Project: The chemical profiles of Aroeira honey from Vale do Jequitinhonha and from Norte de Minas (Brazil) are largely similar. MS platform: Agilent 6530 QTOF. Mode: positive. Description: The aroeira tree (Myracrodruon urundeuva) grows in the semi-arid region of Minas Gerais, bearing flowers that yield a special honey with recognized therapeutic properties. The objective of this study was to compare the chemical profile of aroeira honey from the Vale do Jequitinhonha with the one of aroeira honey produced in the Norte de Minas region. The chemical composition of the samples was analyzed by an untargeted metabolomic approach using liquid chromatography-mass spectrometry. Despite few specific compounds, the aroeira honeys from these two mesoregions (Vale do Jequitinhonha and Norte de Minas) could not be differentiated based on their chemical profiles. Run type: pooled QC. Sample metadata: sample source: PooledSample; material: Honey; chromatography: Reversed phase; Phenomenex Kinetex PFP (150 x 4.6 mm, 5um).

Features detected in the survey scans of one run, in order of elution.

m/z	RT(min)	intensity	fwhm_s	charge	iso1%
419.195	11.58	1.0e3	3	-	-
249.040	11.58	3.3e3	6	-	-
393.187	11.58	2.2e3	5	-	-
459.127	11.58	2.2e3	4	-	-
348.121	11.58	1.9e3	23	-	-
361.111	11.58	1.6e3	6	-	-
513.140	11.58	1.6e3	4	-	-
236.161	11.58	1.2e3	3	-	-
395.201	11.59	2.4e3	6	-	-
171.100	11.59	2.0e3	7	-	-
273.167	11.59	1.6e3	4	-	-
132.100	11.59	1.4e3	11	-	-
231.049	11.59	1.4e3	7	-	-
295.144	11.59	1.2e3	4	-	-
321.127	11.59	1.1e3	7	-	-
243.118	11.59	1.1e3	14	-	-
411.173	11.59	1.0e3	6	-	-
241.119	11.60	2.2e3	4	-	-
641.334	11.60	1.8e3	5	-	-
273.171	11.60	1.6e3	4	-	-
331.109	11.60	1.4e3	11	-	-
281.132	11.60	1.2e3	8	-	-
460.157	11.60	1.2e3	4	-	-
330.123	11.60	1.2e3	5	-	-
229.138	11.61	2.7e3	5	-	-
478.166	11.61	1.8e3	7	-	-
137.058	11.61	1.5e3	10	-	-
121.097	11.61	1.4e3	16	-	-
395.163	11.61	1.3e3	7	-	-
503.180	11.61	1.2e3	4	-	-
194.116	11.61	1.1e3	11	-	-
255.113	11.61	1.1e3	7	-	-
229.140	11.62	2.4e3	5	-	-
217.102	11.62	1.7e3	11	-	-
263.124	11.62	1.5e3	4	-	-
349.096	11.63	2.1e3	6	-	-
224.140	11.63	1.7e3	20	-	-
382.146	11.63	1.5e3	11	-	-
349.177	11.63	1.3e3	5	-	-
335.102	11.64	4.0e3	29	-	-
109.074	11.64	2.1e3	9	-	-
348.116	11.64	2.1e3	11	-	-
322.103	11.64	1.6e3	3	-	-
317.120	11.64	1.1e3	7	-	-
283.085	11.64	1.1e3	3	-	-
190.084	11.64	1.1e3	5	-	-
316.156	11.64	1.0e3	5	-	-
135.114	11.64	1.6e3	5	-	-
237.102	11.64	1.6e3	6	-	-
294.132	11.64	1.5e3	6	-	-
269.099	11.64	1.4e3	6	-	-
104.105	11.64	1.1e3	29	-	-
245.077	11.65	1.8e3	6	-	-
191.102	11.65	1.8e3	8	-	-
351.135	11.65	1.4e3	10	-	-
361.146	11.65	1.4e3	3	-	-
330.172	11.65	1.2e3	13	-	-
265.022	11.65	1.2e3	3	-	-
261.101	11.66	3.0e3	6	-	-
337.117	11.66	2.9e3	5	-	-
181.051	11.66	1.6e3	9	-	-
158.057	11.66	1.4e3	12	-	-
412.173	11.66	1.3e3	4	-	-
126.965	11.66	1.2e3	36	-	-
124.108	11.66	1.1e3	5	-	-
223.128	11.67	3.1e3	8	-	-
217.077	11.67	1.5e3	4	-	-
532.294	11.67	1.5e3	5	-	-
414.192	11.67	1.4e3	6	-	-
381.080	11.67	1.1e3	4	-	-
111.078	11.67	1.1e3	5	-	-
133.062	11.68	1.8e3	11	-	-
134.890	11.68	1.5e3	7	-	-
281.098	11.68	1.2e3	8	-	-
337.155	11.68	1.2e3	6	-	-
167.032	11.68	1.1e3	6	-	-
415.165	11.68	1.1e3	4	-	-
277.132	11.69	4.6e3	5	1	32
243.120	11.69	2.3e3	4	-	-
479.184	11.69	1.4e3	3	-	-
151.109	11.69	1.3e3	17	-	-
450.209	11.69	1.5e3	9	-	-
286.141	11.69	1.4e3	5	-	-
261.127	11.69	1.3e3	7	-	-
245.074	11.69	1.2e3	7	-	-
432.183	11.69	1.1e3	5	-	-
239.086	11.69	1.1e3	6	-	-
336.103	11.69	1.1e3	5	-	-
108.078	11.70	4.1e3	68	-	-
373.182	11.70	3.5e3	7	-	-
406.215	11.70	3.2e3	5	2	34
318.122	11.70	2.3e3	4	-	-
241.119	11.70	1.9e3	4	-	-
410.147	11.71	3.3e3	4	1	39
234.146	11.71	1.2e3	6	-	-
305.153	11.71	1.2e3	9	-	-
240.133	11.71	1.2e3	3	-	-
186.145	11.71	1.1e3	2	-	-
179.068	11.72	1.1e3	5	-	-
334.149	11.73	1.7e3	5	-	-
247.129	11.73	1.7e3	4	-	-
111.090	11.73	1.4e3	8	-	-
446.167	11.73	1.4e3	6	-	-
143.060	11.73	1.3e3	10	-	-
136.073	11.74	1.8e3	3	-	-
281.173	11.74	1.4e3	19	-	-
239.126	11.74	1.1e3	10	-	-
128.952	11.74	1.1e3	5	-	-
130.063	11.75	3.3e3	5	-	-
191.068	11.75	1.1e3	3	-	-
116.973	11.75	1.1e3	39	-	-
393.114	11.76	4.8e3	5	-	-
344.146	11.76	2.0e3	5	-	-
114.090	11.76	1.4e3	3	-	-
227.127	11.76	1.4e3	8	-	-
289.152	11.76	1.3e3	6	-	-
216.120	11.76	1.2e3	4	-	-
277.135	11.76	1.1e3	4	-	-
233.070	11.77	2.1e3	3	-	-
100.930	11.77	1.6e3	21	-	-
142.120	11.77	1.5e3	12	-	-
149.111	11.77	1.3e3	4	-	-
279.115	11.77	1.2e3	6	-	-
162.109	11.77	1.2e3	10	-	-
363.119	11.78	3.3e3	4	-	-
232.026	11.78	2.9e3	4	-	-
217.049	11.78	2.7e3	4	-	-
469.151	11.78	2.6e3	4	1	37
249.040	11.78	2.3e3	6	-	-
194.991	11.78	1.8e3	3	-	-
685.359	11.78	1.4e3	3	-	-
453.171	11.78	1.3e3	5	-	-
363.172	11.78	1.3e3	4	-	-
179.104	11.78	1.2e3	6	-	-
273.164	11.78	1.1e3	4	-	-
288.976	11.79	3.8e3	4	-	-
379.104	11.79	3.3e3	4	1	24
194.970	11.79	2.3e3	4	-	-
359.018	11.79	2.0e3	3	-	-
371.064	11.79	1.7e3	4	-	-
221.027	11.79	1.7e3	4	-	-
352.097	11.79	1.6e3	22	-	-
105.040	11.79	1.4e3	7	-	-
312.117	11.79	1.3e3	6	-	-
427.142	11.79	1.1e3	4	-	-
305.149	11.79	1.1e3	5	-	-
362.100	11.79	1.1e3	4	-	-
107.046	11.80	3.4e3	4	-	-
175.022	11.80	3.0e3	5	-	-
218.045	11.80	1.9e3	3	-	-
384.073	11.80	1.6e3	3	-	-
306.101	11.80	1.6e3	3	-	-
386.105	11.80	1.4e3	4	-	-
331.165	11.80	1.2e3	6	-	-
281.038	11.80	1.2e3	4	-	-
132.099	11.80	1.2e3	16	-	-
134.094	11.80	1.0e3	10	-	-
111.042	11.80	2.9e3	5	-	-
315.149	11.80	2.2e3	4	-	-
322.125	11.80	2.0e3	4	-	-
402.087	11.80	1.7e3	3	-	-
385.115	11.80	1.5e3	5	-	-
305.065	11.80	1.5e3	2	-	-
271.109	11.80	1.4e3	7	-	-
251.024	11.80	1.2e3	6	-	-
234.203	11.80	1.1e3	4	-	-
289.099	11.81	3.8e3	4	-	-
262.235	11.81	3.4e3	4	-	-
163.110	11.81	1.8e3	5	-	-
315.108	11.81	1.8e3	9	-	-
283.108	11.81	1.7e3	7	-	-
167.032	11.81	1.3e3	16	-	-
136.019	11.81	1.2e3	9	-	-
384.194	11.81	1.1e3	6	-	-
193.156	11.81	1.0e3	10	-	-
209.113	11.82	4.1e3	5	-	-
181.119	11.82	3.6e3	4	-	-
246.204	11.82	3.1e3	6	-	-
241.941	11.82	2.2e3	21	-	-
325.119	11.82	1.8e3	11	-	-
198.147	11.82	1.6e3	5	-	-
382.144	11.82	1.5e3	8	-	-
210.121	11.82	1.4e3	3	-	-
228.157	11.82	1.2e3	4	-	-
253.142	11.82	1.2e3	5	-	-
191.103	11.83	3.3e3	5	-	-
348.121	11.83	2.3e3	12	-	-
102.126	11.83	2.3e3	57	-	-
153.127	11.83	2.1e3	4	-	-
270.113	11.83	1.7e3	10	-	-
449.783	11.83	1.7e3	6	-	-
382.150	11.83	1.4e3	9	-	-
149.094	11.83	1.2e3	8	-	-
179.105	11.83	1.1e3	8	-	-
316.115	11.84	3.4e3	4	-	-
291.193	11.84	2.9e3	11	-	-
243.154	11.84	2.3e3	11	-	-
317.119	11.84	1.7e3	15	-	-
391.283	11.84	1.7e3	25	-	-
261.126	11.84	1.6e3	8	-	-
299.088	11.84	1.4e3	4	-	-
277.177	11.84	1.1e3	5	-	-
264.100	11.85	2.8e3	5	-	-
348.083	11.85	2.0e3	19	-	-
263.119	11.85	1.3e3	12	-	-
194.115	11.85	1.1e3	13	-	-
147.076	11.85	1.0e3	16	-	-
169.084	11.85	1.0e3	4	-	-
428.229	11.85	3.3e3	3	2	36
159.082	11.85	2.0e3	20	-	-
331.106	11.85	1.9e3	10	-	-
297.026	11.85	1.6e3	2	-	-
281.169	11.85	1.4e3	3	-	-
265.100	11.85	1.4e3	13	-	-
235.091	11.85	1.3e3	9	-	-
454.200	11.85	1.3e3	4	-	-
311.137	11.85	1.2e3	16	-	-
269.102	11.85	1.1e3	7	-	-
412.173	11.86	2.4e3	6	1	38
270.145	11.86	1.8e3	5	-	-
195.062	11.86	1.5e3	5	-	-
265.023	11.86	1.2e3	8	-	-
122.055	11.86	1.2e3	6	-	-
581.276	11.87	3.9e3	4	1	26
268.062	11.87	2.4e3	35	-	-
151.074	11.87	1.2e3	5	-	-
304.131	11.88	3.7e3	4	-	-
253.138	11.88	3.3e3	9	-	-
121.062	11.88	3.3e3	11	-	-
150.123	11.88	1.7e3	35	-	-
421.071	11.88	1.5e3	3	-	-
137.096	11.88	1.1e3	13	-	-
325.269	11.88	1.1e3	13	-	-
365.110	11.89	3.4e3	10	-	-
213.146	11.89	3.1e3	6	-	-
129.100	11.89	2.1e3	39	-	-
279.060	11.89	1.9e3	6	-	-
405.104	11.89	1.6e3	3	-	-
221.115	11.89	1.3e3	26	-	-
119.083	11.89	1.3e3	27	-	-
158.152	11.90	3.4e3	18	-	-
136.110	11.90	2.0e3	63	-	-
228.099	11.90	1.8e3	4	-	-
381.143	11.91	3.9e3	32	-	-
348.117	11.91	2.3e3	4	-	-
337.117	11.91	1.8e3	9	-	-
104.105	11.91	1.4e3	8	-	-
303.144	11.91	1.4e3	24	-	-
312.158	11.91	1.3e3	7	-	-
128.949	11.91	1.2e3	29	-	-
201.016	11.91	1.4e3	8	-	-
245.074	11.91	1.4e3	8	-	-
186.146	11.91	1.3e3	18	-	-
135.080	11.91	1.2e3	6	-	-
143.059	11.91	1.2e3	5	-	-
263.160	11.91	1.0e3	6	-	-
293.127	11.92	4.6e3	5	-	-
150.024	11.92	4.4e3	15	-	-
223.091	11.92	1.4e3	3	-	-
163.074	11.92	1.2e3	7	-	-
331.110	11.92	1.1e3	4	-	-
105.032	11.92	1.1e3	5	-	-
116.930	11.92	1.1e3	4	-	-
233.074	11.92	1.1e3	14	-	-
120.043	11.92	1.1e3	5	-	-
249.107	11.93	2.6e3	5	-	-
455.179	11.93	2.0e3	11	-	-
441.170	11.93	1.5e3	8	-	-
181.080	11.93	1.4e3	3	-	-
339.132	11.93	1.1e3	10	-	-
350.229	11.93	1.0e3	7	-	-
209.078	11.94	2.3e3	4	-	-
201.121	11.94	2.0e3	13	-	-
396.179	11.94	1.6e3	4	-	-
153.088	11.94	1.4e3	10	-	-
368.067	11.94	1.1e3	13	-	-
331.106	11.95	1.8e3	3	-	-
146.058	11.95	1.2e3	19	-	-
161.057	11.96	2.1e3	24	-	-
349.095	11.96	1.7e3	5	-	-
150.110	11.96	1.5e3	11	-	-
163.071	11.96	1.4e3	3	-	-
266.148	11.96	1.4e3	4	-	-
127.071	11.96	1.3e3	27	-	-
349.185	11.96	1.3e3	10	-	-
363.167	11.96	1.2e3	13	-	-
121.027	11.96	3.0e3	18	-	-
247.130	11.96	2.2e3	7	-	-
100.954	11.96	2.1e3	16	-	-
376.198	11.96	2.1e3	12	-	-
349.088	11.96	1.5e3	5	-	-
181.085	11.96	1.2e3	5	-	-
220.109	11.97	3.7e3	5	-	-
121.062	11.97	2.9e3	3	-	-
149.055	11.97	2.4e3	7	-	-
397.138	11.97	1.9e3	6	-	-
150.126	11.97	1.5e3	5	-	-
126.965	11.97	1.3e3	24	-	-
150.090	11.97	1.0e3	6	-	-
241.084	11.98	1.9e3	2	-	-
273.177	11.98	1.6e3	6	-	-
391.280	11.98	1.4e3	9	-	-
251.160	11.98	1.3e3	4	-	-
158.059	11.98	1.2e3	9	-	-
398.144	11.98	1.1e3	3	-	-
143.058	11.98	1.1e3	6	-	-
450.242	11.99	2.9e3	4	2	50
297.110	11.99	2.8e3	4	-	-
162.111	11.99	1.3e3	6	-	-
349.118	11.99	1.2e3	5	-	-
163.116	11.99	1.2e3	4	-	-
446.795	11.99	1.1e3	48	-	-
200.104	12.00	1.8e3	3	-	-
428.158	12.00	1.7e3	3	-	-
449.789	12.00	1.7e3	24	-	-
176.982	12.00	1.5e3	6	-	-
122.131	12.00	1.3e3	2	-	-
336.101	12.00	1.1e3	8	-	-
303.150	12.00	1.1e3	5	-	-
353.240	12.01	2.7e3	3	-	-
175.083	12.01	1.7e3	3	-	-
198.147	12.01	1.5e3	8	-	-
476.214	12.01	1.3e3	5	-	-
265.021	12.01	1.3e3	8	-	-
441.799	12.01	1.3e3	14	-	-
361.101	12.01	1.2e3	5	-	-
281.041	12.01	1.2e3	15	-	-
341.263	12.01	1.1e3	11	-	-
425.210	12.01	1.1e3	5	-	-
351.135	12.01	1.1e3	5	-	-
367.063	12.01	4.6e3	44	-	-
367.125	12.01	2.2e3	3	-	-
369.060	12.01	2.0e3	35	-	-
114.090	12.01	1.6e3	8	-	-
133.048	12.01	1.4e3	15	-	-
299.113	12.01	1.3e3	5	-	-
120.952	12.01	1.2e3	3	-	-
289.127	12.01	1.1e3	4	-	-
405.246	12.02	2.2e3	11	1	32
287.141	12.02	1.6e3	5	-	-
100.932	12.02	1.4e3	12	-	-
353.300	12.02	1.4e3	19	-	-
170.152	12.02	1.4e3	5	-	-
203.080	12.02	1.3e3	5	-	-
223.130	12.03	1.9e3	9	-	-
327.039	12.03	1.7e3	4	-	-
287.051	12.03	1.6e3	7	-	-
158.188	12.03	1.5e3	4	-	-
379.199	12.03	1.2e3	7	-	-
625.304	12.03	1.2e3	9	-	-
118.064	12.03	1.1e3	10	-	-
417.206	12.03	1.1e3	5	-	-
259.038	12.03	1.1e3	5	-	-
391.286	12.05	2.4e3	6	-	-
135.044	12.06	3.8e3	5	-	-
184.985	12.07	2.0e3	5	-	-
197.081	12.07	1.4e3	7	-	-
155.107	12.07	1.3e3	5	-	-
114.066	12.07	1.2e3	6	-	-
101.966	12.07	1.1e3	5	-	-
112.955	12.07	1.1e3	6	-	-
108.081	12.07	1.4e3	4	-	-
345.154	12.07	1.3e3	4	-	-
297.240	12.07	1.0e3	4	-	-
140.961	12.08	1.5e3	6	-	-
158.003	12.08	1.4e3	4	-	-
137.132	12.08	1.4e3	7	-	-
239.123	12.08	1.1e3	5	-	-
100.957	12.09	1.7e3	4	-	-
185.116	12.10	4.5e3	7	-	-
127.039	12.10	1.4e3	4	-	-
199.074	12.10	1.3e3	3	-	-
161.533	12.12	3.4e3	6	-	-
160.076	12.12	2.6e3	6	-	-
115.958	12.12	2.0e3	5	-	-
227.125	12.12	1.9e3	3	-	-
112.007	12.12	1.6e3	6	-	-
182.961	12.12	1.4e3	6	-	-
118.087	12.12	1.4e3	4	-	-
143.002	12.12	1.3e3	6	-	-
351.095	12.12	3.3e3	6	-	-
109.101	12.12	1.7e3	5	-	-
371.167	12.12	1.5e3	5	-	-
305.128	12.12	1.4e3	3	-	-
141.022	12.12	1.3e3	7	-	-
145.954	12.13	1.7e3	6	-	-
126.972	12.15	4.1e3	7	-	-
128.987	12.15	2.5e3	7	-	-
113.963	12.15	2.4e3	14	-	-
